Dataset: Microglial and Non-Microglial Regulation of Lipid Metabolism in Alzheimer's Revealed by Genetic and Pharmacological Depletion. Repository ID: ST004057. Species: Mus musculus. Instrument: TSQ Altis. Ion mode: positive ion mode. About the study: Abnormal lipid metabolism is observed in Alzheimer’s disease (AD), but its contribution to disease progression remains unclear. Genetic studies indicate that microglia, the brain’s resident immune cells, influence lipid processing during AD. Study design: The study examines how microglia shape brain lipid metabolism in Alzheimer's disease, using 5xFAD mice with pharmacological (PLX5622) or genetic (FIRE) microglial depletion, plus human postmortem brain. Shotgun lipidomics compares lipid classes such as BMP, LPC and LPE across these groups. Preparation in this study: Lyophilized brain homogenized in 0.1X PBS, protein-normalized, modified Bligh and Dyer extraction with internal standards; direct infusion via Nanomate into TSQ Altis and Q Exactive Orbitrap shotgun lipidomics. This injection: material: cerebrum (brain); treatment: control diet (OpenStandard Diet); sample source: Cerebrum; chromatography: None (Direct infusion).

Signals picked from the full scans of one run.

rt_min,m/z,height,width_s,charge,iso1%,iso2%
0.85,623.4,2.7e5,260,-,-,-
0.85,971.8,2.6e5,259,-,-,-
0.85,551.4,2.3e5,15,-,-,-
0.85,515.5,2.1e5,19,-,-,-
0.87,875.8,4.2e5,5,1,67,-
0.87,595.6,3.4e5,9,-,-,-
0.87,702.5,2.8e5,283,-,-,-
0.87,877.4,2.7e5,9,-,-,-
0.87,947.8,2.4e5,293,-,-,-
0.87,637.3,2.2e5,296,-,-,-
0.87,969.2,2.2e5,9,-,-,-
0.87,532.2,2.2e5,6,-,-,-
0.87,560.4,2.2e5,13,-,-,-
0.87,714.9,2.1e5,4,-,-,-
0.87,944.3,2.1e5,17,-,-,-
0.87,625.8,2.0e5,9,-,-,-
0.89,652.6,3.7e5,4,-,-,-
0.89,898.0,2.6e5,6,-,-,-
0.89,524.2,2.5e5,3,-,-,-
0.89,923.5,2.4e5,254,-,-,-
0.89,932.6,2.3e5,15,-,-,-
0.89,663.0,2.0e5,8,-,-,-
0.90,662.4,4.1e5,7,-,-,-
0.90,926.9,2.9e5,8,-,-,-
0.90,941.9,2.9e5,262,-,-,-
0.90,976.3,2.1e5,254,-,-,-
0.92,676.4,4.6e5,5,-,-,-
0.92,824.9,2.6e5,251,-,-,-
0.92,958.9,2.1e5,257,-,-,-
0.92,949.1,2.0e5,7,-,-,-
0.94,951.7,4.9e5,12,1,48,-
0.94,665.6,3.4e5,15,-,-,-
0.94,901.6,2.9e5,262,-,-,-
0.94,685.7,2.5e5,263,-,-,-
0.94,990.8,2.4e5,247,-,-,-
0.95,618.5,6.8e5,4,-,-,-
0.95,777.9,4.9e5,248,-,-,-
0.95,888.8,3.1e5,268,-,-,-
0.95,912.3,2.7e5,250,-,-,-
0.95,881.6,2.5e5,254,-,-,-
